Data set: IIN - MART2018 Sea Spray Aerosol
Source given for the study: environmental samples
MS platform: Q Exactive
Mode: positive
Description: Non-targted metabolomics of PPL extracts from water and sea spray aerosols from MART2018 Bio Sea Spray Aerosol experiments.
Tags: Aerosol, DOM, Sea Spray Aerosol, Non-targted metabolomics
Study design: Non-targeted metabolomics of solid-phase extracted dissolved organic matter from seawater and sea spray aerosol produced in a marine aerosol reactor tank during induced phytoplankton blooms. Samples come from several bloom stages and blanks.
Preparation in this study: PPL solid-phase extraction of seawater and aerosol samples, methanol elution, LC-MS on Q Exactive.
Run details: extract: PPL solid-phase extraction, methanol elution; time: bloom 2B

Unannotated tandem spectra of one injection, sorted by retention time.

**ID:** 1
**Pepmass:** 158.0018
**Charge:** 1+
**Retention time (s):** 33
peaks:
mz[125.0014] = 100
mz[106.9910] = 50
mz[97.0068] = 38
mz[78.9965] = 10
mz[148.0172] = 5
mz[130.0068] = 4
mz[158.0015] = 3
mz[120.0226] = 2

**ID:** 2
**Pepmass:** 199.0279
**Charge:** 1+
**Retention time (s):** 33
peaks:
mz[125.0017] = 100
mz[158.0018] = 51
mz[176.0122] = 38
mz[106.9912] = 37
mz[97.0070] = 17
mz[148.0174] = 5
mz[90.9761] = 3
mz[78.9966] = 3
mz[130.0071] = 3

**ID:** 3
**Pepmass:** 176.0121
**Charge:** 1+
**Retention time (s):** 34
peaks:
mz[125.0016] = 100
mz[106.9912] = 29
mz[158.0018] = 24
mz[97.0069] = 22
mz[176.0121] = 21
mz[148.0174] = 7
mz[130.0070] = 3
mz[78.9966] = 3

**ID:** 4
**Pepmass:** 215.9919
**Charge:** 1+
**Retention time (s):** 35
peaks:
mz[157.0251] = 100
mz[192.9759] = 23
mz[192.9910] = 10
mz[210.9867] = 7
mz[164.9963] = 6
mz[107.9589] = 5
mz[140.8631] = 4

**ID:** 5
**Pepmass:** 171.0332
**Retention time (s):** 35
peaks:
mz[148.0174] = 100
mz[97.0070] = 62
mz[130.0071] = 42
mz[120.0228] = 34
mz[78.9968] = 6
mz[130.0159] = 6
mz[100.1114] = 5
mz[171.0340] = 4
mz[88.9520] = 3
mz[89.0704] = 3

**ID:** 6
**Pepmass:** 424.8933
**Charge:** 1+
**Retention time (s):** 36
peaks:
mz[90.9760] = 100
mz[220.9332] = 85
mz[288.9199] = 53
mz[360.8499] = 10
mz[357.1140] = 4
mz[297.0923] = 3
mz[158.9633] = 3
mz[238.9434] = 2

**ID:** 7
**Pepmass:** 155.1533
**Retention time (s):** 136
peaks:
mz[155.1533] = 100
mz[113.9630] = 23
mz[131.9734] = 13
mz[90.9471] = 6
mz[83.0851] = 3
mz[108.9576] = 1
mz[114.0907] = 1
mz[109.0642] = 1
mz[95.0486] = 1
mz[127.0745] = 1
mz[109.1004] = 1
mz[97.0641] = 1
mz[81.0696] = 1

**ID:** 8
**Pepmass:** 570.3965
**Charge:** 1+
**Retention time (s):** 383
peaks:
mz[570.3998] = 100
mz[552.3873] = 30
mz[534.3755] = 22
mz[156.1009] = 13
mz[312.2149] = 10
mz[516.3655] = 9
mz[478.3484] = 8
mz[460.3388] = 6
mz[238.1787] = 6
mz[95.0849] = 6
mz[496.3589] = 5
mz[138.0905] = 4
mz[97.0641] = 4
mz[110.0958] = 4

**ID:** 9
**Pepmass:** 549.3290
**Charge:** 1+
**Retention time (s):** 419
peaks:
mz[549.3237] = 100
mz[505.3394] = 70
mz[477.3012] = 38
mz[214.1577] = 14
mz[229.1812] = 11
mz[256.2048] = 7
mz[324.2668] = 3
mz[89.0593] = 3
mz[461.3520] = 3
mz[95.0485] = 2
mz[109.0641] = 2
mz[182.1170] = 2
mz[122.0951] = 2
mz[133.0854] = 2

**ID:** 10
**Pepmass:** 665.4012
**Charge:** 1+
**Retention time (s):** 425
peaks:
mz[665.3969] = 100
mz[121.1003] = 32
mz[167.1058] = 30
mz[155.1058] = 30
mz[109.1005] = 28
mz[163.1107] = 28
mz[221.1521] = 26
mz[107.0848] = 24
mz[647.3975] = 22
mz[133.1005] = 22
mz[95.0849] = 21
mz[119.0849] = 20
mz[95.0486] = 19
mz[145.1001] = 19

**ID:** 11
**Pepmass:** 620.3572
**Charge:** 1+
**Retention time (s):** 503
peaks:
mz[620.3582] = 100
mz[548.3368] = 42
mz[487.3208] = 16
mz[429.2789] = 5
mz[559.3404] = 4
mz[505.3300] = 3
mz[89.0578] = 2
mz[577.3512] = 2
mz[97.0628] = 2
mz[93.0681] = 1
mz[602.3156] = 1
mz[371.2364] = 1
mz[133.0835] = 1
mz[117.0886] = 1

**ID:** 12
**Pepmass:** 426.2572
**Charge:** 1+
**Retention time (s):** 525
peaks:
mz[265.1168] = 100
mz[193.0596] = 55
mz[426.2593] = 41
mz[337.1740] = 29
mz[175.0493] = 6
mz[85.0644] = 6
mz[95.0849] = 4
mz[81.0696] = 4
mz[109.1004] = 4
mz[107.0849] = 3
mz[128.0697] = 3
mz[221.1279] = 3
mz[123.1159] = 3
mz[93.0693] = 3

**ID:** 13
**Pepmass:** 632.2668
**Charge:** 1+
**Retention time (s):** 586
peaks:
mz[632.2672] = 100
mz[313.1968] = 32
mz[342.0598] = 13
mz[255.1552] = 10
mz[505.2496] = 10
mz[177.0649] = 7
mz[195.0752] = 5
mz[331.2070] = 5
mz[298.0701] = 4
mz[479.2697] = 4
mz[249.1225] = 4
mz[271.1499] = 3
mz[193.0594] = 2
mz[121.1006] = 1

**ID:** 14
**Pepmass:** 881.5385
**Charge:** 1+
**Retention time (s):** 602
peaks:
mz[881.5400] = 100
mz[737.4977] = 47
mz[809.5179] = 37
mz[371.2389] = 1
mz[331.2070] = 1
mz[679.4558] = 1
mz[389.2494] = 1

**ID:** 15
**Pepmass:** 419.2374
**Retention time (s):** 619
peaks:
mz[419.2341] = 100
mz[149.0226] = 21
mz[109.1006] = 15
mz[95.0849] = 12
mz[81.0695] = 8
mz[127.1109] = 8
mz[125.0953] = 7
mz[107.0849] = 7
mz[121.1003] = 7
mz[83.0851] = 7
mz[123.0795] = 6
mz[119.0847] = 6
mz[159.1158] = 5
mz[105.0693] = 5

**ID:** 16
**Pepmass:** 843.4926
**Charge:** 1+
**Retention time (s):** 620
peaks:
mz[445.2532] = 100
mz[421.2299] = 83
mz[321.1416] = 15
mz[146.9808] = 12
mz[333.1289] = 7
mz[185.1136] = 4
mz[221.0536] = 4
mz[301.1392] = 4
mz[189.0145] = 3
mz[203.0427] = 2

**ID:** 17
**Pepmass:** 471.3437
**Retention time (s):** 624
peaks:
mz[471.3404] = 100
mz[275.1625] = 62
mz[83.0851] = 45
mz[109.1005] = 39
mz[95.0850] = 37
mz[107.0848] = 37
mz[81.0695] = 35
mz[121.1004] = 34
mz[97.1006] = 30
mz[93.0693] = 24
mz[135.1160] = 22
mz[133.1003] = 21
mz[119.0849] = 20
mz[123.1161] = 20

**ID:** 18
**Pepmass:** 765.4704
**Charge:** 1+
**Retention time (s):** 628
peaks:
mz[405.2585] = 100
mz[279.1551] = 17
mz[383.2036] = 6
mz[693.4683] = 6
mz[149.0951] = 4
mz[93.0697] = 4
mz[123.0796] = 4
mz[119.0850] = 3
mz[121.1006] = 3
mz[95.0487] = 3
mz[109.1005] = 3
mz[135.0797] = 3
mz[301.1760] = 3
mz[387.2491] = 3

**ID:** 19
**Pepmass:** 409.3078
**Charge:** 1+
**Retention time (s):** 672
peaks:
mz[409.3109] = 100
mz[95.0848] = 34
mz[83.0851] = 28
mz[119.0849] = 27
mz[81.0181] = 22
mz[269.1508] = 22
mz[109.1003] = 20
mz[81.0694] = 19
mz[265.1571] = 19
mz[85.1007] = 18
mz[391.2986] = 17
mz[267.1724] = 14
mz[251.1786] = 13
mz[123.1159] = 12

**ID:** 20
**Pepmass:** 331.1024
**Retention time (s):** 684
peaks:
mz[331.1024] = 100
mz[218.9781] = 52
mz[124.9367] = 37
mz[95.0849] = 2
mz[142.9477] = 2
mz[81.0698] = 2
mz[135.1157] = 1
mz[163.0756] = 1
mz[83.0852] = 1
mz[97.1004] = 1
mz[96.9950] = 1

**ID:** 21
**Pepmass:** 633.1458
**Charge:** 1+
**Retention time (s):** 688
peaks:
mz[633.1467] = 100
mz[423.2687] = 7
mz[109.1004] = 3
mz[95.0479] = 3
mz[99.9936] = 3
mz[109.0649] = 3
mz[379.2414] = 3
mz[79.9753] = 2
mz[332.9221] = 2
mz[87.0907] = 2

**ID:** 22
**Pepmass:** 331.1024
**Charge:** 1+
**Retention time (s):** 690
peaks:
mz[331.1023] = 100
mz[218.9780] = 47
mz[124.9367] = 40
mz[218.9084] = 3
mz[103.0385] = 2
mz[142.9470] = 2
mz[139.0119] = 1
mz[313.2486] = 1
mz[121.1005] = 1
mz[231.1721] = 1
mz[179.8617] = 1
mz[249.0092] = 1
mz[109.1009] = 1

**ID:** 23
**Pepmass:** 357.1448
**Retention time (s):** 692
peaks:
mz[327.1757] = 100
mz[297.0926] = 57
mz[357.1454] = 41
mz[159.0639] = 14
mz[297.1641] = 13
mz[185.1527] = 9
mz[83.0851] = 8
mz[237.0722] = 6
mz[340.3266] = 5
mz[81.0696] = 3
mz[99.0797] = 3
mz[123.1163] = 3
mz[155.1426] = 3
mz[95.0850] = 3

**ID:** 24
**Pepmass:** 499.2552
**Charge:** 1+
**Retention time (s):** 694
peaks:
mz[481.2448] = 100
mz[226.9503] = 12
mz[90.9761] = 11
mz[158.9631] = 9
mz[425.1836] = 6
mz[275.0787] = 3

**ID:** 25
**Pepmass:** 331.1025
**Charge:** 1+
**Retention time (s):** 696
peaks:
mz[331.1024] = 100
mz[218.9782] = 59
mz[124.9368] = 45
mz[218.9089] = 2
mz[95.0851] = 2
mz[305.0176] = 1
mz[139.0120] = 1

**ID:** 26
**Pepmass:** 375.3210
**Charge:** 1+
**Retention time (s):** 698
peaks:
mz[375.3214] = 100
mz[81.0695] = 1
mz[89.0594] = 1
mz[95.0848] = 1
mz[97.1008] = 1
mz[345.1868] = 1
mz[109.1007] = 1
mz[260.8425] = 1

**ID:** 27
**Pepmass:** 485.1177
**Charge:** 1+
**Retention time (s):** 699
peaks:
mz[172.1144] = 100
mz[116.0521] = 78
mz[439.1304] = 7
mz[218.1021] = 5
mz[109.1008] = 2
mz[87.0913] = 2

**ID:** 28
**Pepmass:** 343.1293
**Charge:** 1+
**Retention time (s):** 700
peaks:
mz[343.1298] = 100
mz[283.1495] = 3
mz[313.1582] = 2
mz[109.1003] = 1
mz[202.9259] = 1
mz[95.0845] = 1
mz[204.9702] = 1

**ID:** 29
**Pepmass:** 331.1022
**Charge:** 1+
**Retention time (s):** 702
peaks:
mz[331.1024] = 100
mz[218.9781] = 55
mz[124.9367] = 38
mz[95.0849] = 2
mz[103.0385] = 2
mz[142.9471] = 1
mz[81.0695] = 1
mz[159.1148] = 1
mz[119.0848] = 1
mz[309.1343] = 1

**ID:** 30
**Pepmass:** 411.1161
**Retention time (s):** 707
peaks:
mz[343.1294] = 100
mz[355.2248] = 38
mz[299.1625] = 30
mz[243.1005] = 19
mz[197.0983] = 9
mz[225.0925] = 4
mz[253.1603] = 3
mz[384.1555] = 3
mz[370.1495] = 3

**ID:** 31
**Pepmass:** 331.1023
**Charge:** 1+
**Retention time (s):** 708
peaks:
mz[331.1024] = 100
mz[218.9781] = 50
mz[124.9367] = 37
mz[142.9471] = 3
mz[95.0848] = 1
mz[252.8587] = 1

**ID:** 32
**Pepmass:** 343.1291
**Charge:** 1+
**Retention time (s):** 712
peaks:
mz[343.1294] = 100
mz[231.0743] = 35
mz[313.1604] = 3
mz[149.0933] = 3
mz[283.1485] = 2
mz[302.1433] = 2

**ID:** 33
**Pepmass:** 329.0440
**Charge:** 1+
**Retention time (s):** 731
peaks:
mz[249.0878] = 100
mz[329.0446] = 66
mz[136.9635] = 49
mz[216.9198] = 16
mz[90.9762] = 5
mz[126.9426] = 5
mz[121.1006] = 4
mz[205.0028] = 4
mz[181.0836] = 4

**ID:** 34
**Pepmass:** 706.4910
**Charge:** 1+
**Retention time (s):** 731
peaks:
mz[495.2629] = 100
mz[607.3871] = 55
mz[439.2004] = 54
mz[551.3246] = 53
mz[663.4497] = 37
mz[383.1381] = 27
mz[327.0760] = 15
mz[706.4979] = 7
mz[580.3613] = 2

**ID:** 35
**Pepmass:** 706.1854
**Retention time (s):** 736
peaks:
mz[495.2625] = 100
mz[706.1865] = 63
mz[439.2002] = 55
mz[551.3245] = 55
mz[607.3873] = 52
mz[663.4490] = 38
mz[383.1382] = 27
mz[327.0760] = 19
mz[580.3617] = 5
mz[454.2173] = 4
mz[328.0807] = 4
mz[85.1008] = 2
mz[453.2182] = 2
mz[357.1469] = 2

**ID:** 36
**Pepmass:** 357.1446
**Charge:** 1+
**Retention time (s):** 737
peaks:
mz[357.1452] = 100
mz[297.0926] = 35
mz[327.1759] = 20
mz[159.0639] = 8
mz[297.1633] = 4
mz[316.1013] = 3
mz[237.0715] = 2
mz[185.1529] = 2
mz[275.1106] = 2
mz[83.0852] = 1
mz[122.1447] = 1
mz[142.9005] = 1

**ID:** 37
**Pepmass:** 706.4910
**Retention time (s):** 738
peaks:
mz[495.2627] = 100
mz[439.2004] = 53
mz[551.3247] = 51
mz[607.3870] = 51
mz[663.4495] = 33
mz[383.1384] = 30
mz[327.0757] = 22
mz[706.4988] = 13
mz[580.3571] = 6
mz[328.0795] = 5
mz[454.2193] = 4
mz[85.1007] = 2
mz[453.2164] = 2

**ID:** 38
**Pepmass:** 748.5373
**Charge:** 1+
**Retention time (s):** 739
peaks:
mz[705.4960] = 100
mz[327.0759] = 57
mz[579.3558] = 40
mz[453.2159] = 35
mz[85.1007] = 9
mz[748.5262] = 2
mz[453.2795] = 2

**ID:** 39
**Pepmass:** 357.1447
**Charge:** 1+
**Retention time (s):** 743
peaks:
mz[357.1454] = 100
mz[297.0925] = 39
mz[327.1758] = 22
mz[159.0644] = 9
mz[297.1657] = 4
mz[316.1044] = 3
mz[237.0724] = 3
mz[209.0772] = 2
mz[83.0852] = 2
mz[185.1526] = 1
mz[275.1103] = 1
mz[337.2310] = 1
mz[96.9416] = 1

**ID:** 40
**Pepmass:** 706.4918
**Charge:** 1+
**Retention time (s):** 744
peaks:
mz[495.2627] = 100
mz[439.2004] = 58
mz[607.3875] = 50
mz[551.3251] = 50
mz[663.4503] = 37
mz[706.4980] = 31
mz[383.1385] = 31
mz[327.0760] = 28
mz[580.3613] = 13
mz[328.0790] = 11
mz[454.2205] = 7
mz[85.1008] = 5
mz[453.2177] = 4
mz[371.1615] = 4

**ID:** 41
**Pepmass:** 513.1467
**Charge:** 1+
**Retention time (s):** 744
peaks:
mz[365.2041] = 100
mz[401.1709] = 54
mz[445.1602] = 42
mz[321.2148] = 8
mz[142.9377] = 7
mz[164.9193] = 4
mz[467.1424] = 3
mz[339.2253] = 2

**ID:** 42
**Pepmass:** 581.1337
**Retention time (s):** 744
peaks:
mz[365.2039] = 100
mz[401.1707] = 57
mz[445.1601] = 47
mz[142.9377] = 10
mz[467.1420] = 9
mz[518.4599] = 8
mz[275.1628] = 8
mz[321.2147] = 8
mz[276.1654] = 7
mz[164.9193] = 6
mz[229.1574] = 5
mz[540.3271] = 5
mz[149.0953] = 4
mz[247.1685] = 3

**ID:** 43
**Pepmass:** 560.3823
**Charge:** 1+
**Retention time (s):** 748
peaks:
mz[517.3406] = 100
mz[265.0607] = 83
mz[391.2006] = 51
mz[85.1007] = 10

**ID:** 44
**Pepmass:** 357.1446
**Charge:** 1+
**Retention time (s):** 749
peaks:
mz[357.1451] = 100
mz[297.0925] = 38
mz[327.1761] = 14
mz[159.0641] = 10
mz[316.1018] = 4
mz[237.0728] = 3
mz[297.1645] = 2
mz[275.1113] = 2
mz[81.0698] = 1
mz[185.1527] = 1
mz[83.0854] = 1
mz[129.8470] = 1

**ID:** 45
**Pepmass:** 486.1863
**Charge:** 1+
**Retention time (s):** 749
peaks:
mz[365.2040] = 100
mz[401.1708] = 49
mz[445.1602] = 27
mz[321.2145] = 9
mz[142.9376] = 8
mz[339.2253] = 2

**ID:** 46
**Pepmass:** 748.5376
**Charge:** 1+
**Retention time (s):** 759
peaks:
mz[705.4965] = 100
mz[327.0761] = 55
mz[579.3560] = 38
mz[453.2161] = 33
mz[85.1007] = 11

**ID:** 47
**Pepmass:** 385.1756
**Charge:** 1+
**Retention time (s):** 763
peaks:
mz[385.1769] = 100
mz[344.1320] = 7
mz[324.3243] = 4
mz[213.8225] = 3
mz[113.9201] = 3

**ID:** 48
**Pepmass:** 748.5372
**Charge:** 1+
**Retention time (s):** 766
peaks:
mz[705.4962] = 100
mz[327.0760] = 57
mz[579.3568] = 37
mz[453.2162] = 32
mz[85.1008] = 10

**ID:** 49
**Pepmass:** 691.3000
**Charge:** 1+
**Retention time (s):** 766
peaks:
mz[357.1449] = 100
mz[691.2997] = 33
mz[398.1711] = 4

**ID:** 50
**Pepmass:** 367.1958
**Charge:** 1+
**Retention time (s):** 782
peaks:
mz[367.1966] = 100
mz[124.9367] = 43
mz[255.0718] = 32
mz[142.9472] = 14
mz[98.9835] = 4

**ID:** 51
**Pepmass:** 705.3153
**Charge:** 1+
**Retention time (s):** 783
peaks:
mz[371.1606] = 100
mz[357.1448] = 86
mz[705.3162] = 78
mz[327.0764] = 14
mz[579.3574] = 10
mz[453.2157] = 8
mz[412.1873] = 3
mz[398.1712] = 3
mz[397.1970] = 3
mz[85.1006] = 3

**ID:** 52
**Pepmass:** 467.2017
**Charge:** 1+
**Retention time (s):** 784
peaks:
mz[467.2020] = 100
mz[385.1760] = 41
mz[198.9634] = 37
mz[355.0775] = 34
mz[311.0879] = 22
mz[242.9530] = 17
mz[358.1481] = 10
mz[399.1958] = 3
mz[331.1017] = 3
mz[357.1448] = 2
mz[399.1540] = 1
mz[353.0747] = 1
mz[426.2026] = 1
mz[224.9428] = 1

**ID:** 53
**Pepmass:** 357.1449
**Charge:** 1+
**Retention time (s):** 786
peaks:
mz[221.9303] = 100
mz[357.1458] = 54
mz[203.9195] = 49
mz[297.0927] = 28
mz[244.9462] = 16
mz[90.9761] = 16
mz[334.0551] = 15
mz[310.8982] = 15
mz[220.9332] = 13
mz[239.9398] = 8
mz[107.0482] = 8
mz[275.0189] = 7
mz[84.9593] = 7
mz[245.0919] = 6

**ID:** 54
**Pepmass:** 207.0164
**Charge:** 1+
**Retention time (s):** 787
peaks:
mz[115.9633] = 100
mz[133.9737] = 46
mz[184.0004] = 18
mz[156.9897] = 16
mz[172.9512] = 13
mz[195.9669] = 9
mz[165.9902] = 7
mz[116.9711] = 7
mz[190.9615] = 5
mz[207.0159] = 4
mz[154.9405] = 3
mz[124.9553] = 3
mz[138.9789] = 2

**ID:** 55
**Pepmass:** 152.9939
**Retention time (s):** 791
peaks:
mz[89.0014] = 100
mz[111.9676] = 63
mz[112.0172] = 60
mz[98.0066] = 44
mz[129.9781] = 33
mz[117.9586] = 30
mz[100.0136] = 26
mz[101.0104] = 15
mz[135.9692] = 14
mz[88.9518] = 14
mz[88.0037] = 13
mz[140.9744] = 11
mz[79.9961] = 8
mz[152.9939] = 8
